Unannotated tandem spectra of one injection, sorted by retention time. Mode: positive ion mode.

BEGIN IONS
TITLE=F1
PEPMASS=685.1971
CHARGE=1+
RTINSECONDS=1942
430.0552 999
428.9861 497
341.0056 256
355.0646 174
342.0181 141
411.2491 92
356.1382 86
616.7478 76
471.8696 66
639.1389 63
623.1919 61
617.8666 54
666.8077 50
266.8634 43
638.6368 43
603.2164 32
503.9588 28
222.1363 27
667.7750 26
382.2224 26
619.5867 25
669.1818 16
END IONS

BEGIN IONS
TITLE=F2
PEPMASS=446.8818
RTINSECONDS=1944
429.9529 999
431.0916 795
428.9921 242
378.8950 187
341.1043 63
386.2285 49
386.9514 36
423.7657 35
220.9502 30
379.8676 28
418.2287 26
209.1818 16
413.0000 15
302.9091 15
361.9091 14
232.8182 13
404.8182 13
297.0909 12
END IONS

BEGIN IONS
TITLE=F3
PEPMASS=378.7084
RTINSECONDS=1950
310.9517 999
361.0242 545
360.1789 202
334.8361 172
329.3213 132
349.0853 117
336.9992 102
143.1370 96
362.1400 93
258.0544 79
230.8678 73
297.1360 57
322.2727 33
249.0909 32
334.0000 28
319.2727 27
153.0000 27
290.1818 27
234.8182 27
END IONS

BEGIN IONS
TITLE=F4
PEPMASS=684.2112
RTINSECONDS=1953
428.9536 999
355.0943 274
341.1118 259
637.7368 27
266.9914 26
665.8384 23
503.2640 21
576.7714 13
221.0464 12
439.3195 11
END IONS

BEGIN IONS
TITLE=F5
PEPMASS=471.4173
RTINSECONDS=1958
424.8264 999
403.9424 545
452.9552 410
402.9328 407
425.4517 291
257.8306 248
256.8262 226
453.7253 188
380.2250 112
324.8586 109
258.8612 95
426.0000 50
440.9091 48
385.7273 47
END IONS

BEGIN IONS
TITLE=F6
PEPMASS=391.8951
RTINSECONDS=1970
149.0355 999
323.9880 449
373.9083 444
278.8252 227
317.1727 208
289.1424 163
332.0401 162
355.0909 74
166.9091 54
290.1818 53
346.0909 50
END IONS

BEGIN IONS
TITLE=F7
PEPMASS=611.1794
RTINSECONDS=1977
356.1241 999
355.0582 808
281.0357 132
313.2238 126
575.4188 119
593.8643 75
372.0526 45
416.0797 44
282.0049 41
222.1905 40
267.0836 39
221.0932 36
543.8691 32
503.8567 25
397.9629 24
337.0415 22
393.3087 21
367.1391 20
578.4069 19
577.8772 18
592.5828 18
533.4545 10
END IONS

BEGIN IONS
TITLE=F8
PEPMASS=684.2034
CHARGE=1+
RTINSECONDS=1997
428.9723 999
341.0276 370
355.1361 279
281.0316 49
666.1816 39
577.4515 38
637.6348 24
371.2241 22
480.5084 16
409.2275 15
666.8601 14
267.1381 14
190.8705 13
445.0399 13
221.1326 12
358.7747 11
END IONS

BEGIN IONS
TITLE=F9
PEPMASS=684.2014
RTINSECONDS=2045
428.9399 999
341.0938 249
355.0206 232
266.9978 58
637.8531 29
221.0899 21
666.2188 18
409.2285 14
614.9452 13
502.9573 12
END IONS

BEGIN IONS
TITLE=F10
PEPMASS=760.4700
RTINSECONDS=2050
281.0944 999
283.1029 487
505.0957 326
738.4991 258
431.0452 222
429.1348 172
737.8649 147
599.7736 124
700.6738 115
282.1818 64
743.0000 55
625.1818 54
415.0000 48
416.0000 47
END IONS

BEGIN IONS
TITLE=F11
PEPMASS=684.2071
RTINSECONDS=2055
429.0049 999
341.0494 249
355.1234 189
444.9933 47
267.1470 33
576.9962 27
616.6373 24
666.6830 18
281.1320 17
220.9553 15
637.7872 15
331.2299 15
599.2291 15
190.9546 14
470.9630 13
651.2271 11
END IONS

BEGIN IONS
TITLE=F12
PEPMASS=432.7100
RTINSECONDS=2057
343.9908 999
343.0846 544
345.1837 382
342.0348 361
386.7383 163
258.8195 129
344.6824 82
339.0358 78
359.3218 69
328.1337 67
360.2256 56
415.0909 34
288.9091 33
412.0909 30
361.1818 28
423.3636 27
END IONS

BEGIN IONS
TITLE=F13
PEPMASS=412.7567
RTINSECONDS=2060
301.2163 999
394.9177 728
367.0663 270
352.9189 203
125.1402 133
369.8549 107
330.1418 95
214.9504 88
252.9570 87
130.1356 80
260.0909 56
282.8182 55
393.0000 52
251.0000 51
239.0000 45
393.8182 43
396.0000 42
254.0909 42
371.1818 39
END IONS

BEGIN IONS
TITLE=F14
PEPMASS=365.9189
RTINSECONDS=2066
236.0566 999
347.2290 465
348.1607 299
321.9527 269
320.8666 239
324.9570 126
335.1448 126
349.4023 123
290.0468 106
278.7273 63
323.8182 62
304.9091 57
151.0909 54
266.2727 54
166.8182 51
END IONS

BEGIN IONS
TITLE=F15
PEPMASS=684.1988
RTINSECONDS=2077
429.0129 999
341.0415 361
355.0696 221
666.4941 52
325.0414 33
444.9122 30
221.0856 30
371.0991 30
642.4993 29
281.1676 27
267.0950 22
510.0338 17
634.5093 15
358.6898 14
616.0430 14
502.8639 13
552.2352 12
END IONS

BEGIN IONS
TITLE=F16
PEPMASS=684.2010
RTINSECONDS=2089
428.9414 999
340.9981 248
355.0740 229
666.2303 76
221.0425 44
266.9724 43
576.6346 42
666.7661 26
207.0917 25
578.4069 18
412.3233 14
325.2257 11
END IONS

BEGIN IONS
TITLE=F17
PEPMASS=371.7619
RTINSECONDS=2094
354.9327 999
356.0069 534
283.1763 122
330.0852 84
311.9853 74
188.8950 63
129.1044 62
258.9240 47
353.8183 44
353.1369 38
300.7243 37
131.0397 35
330.9012 33
211.0525 33
325.8686 29
284.0554 24
240.1286 23
282.1395 20
147.0477 19
201.1818 13
245.1818 12
END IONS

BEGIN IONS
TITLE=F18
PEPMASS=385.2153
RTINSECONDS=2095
367.2786 999
366.6508 684
339.0402 500
311.2492 456
369.2263 166
227.1483 163
328.8182 70
106.9091 69
355.1818 67
233.0909 64
327.0909 61
256.0000 58
226.1818 57
255.0000 57
249.1818 55
END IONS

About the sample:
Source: Mus musculus
MS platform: LTQ-FT Thermo Scientific
Treatment: fasted, normal chow diet
Genotype: wild type
Material: hepatocyte lipid droplets
Method: TG positive mode LC-MS, LTQ ion trap
Project: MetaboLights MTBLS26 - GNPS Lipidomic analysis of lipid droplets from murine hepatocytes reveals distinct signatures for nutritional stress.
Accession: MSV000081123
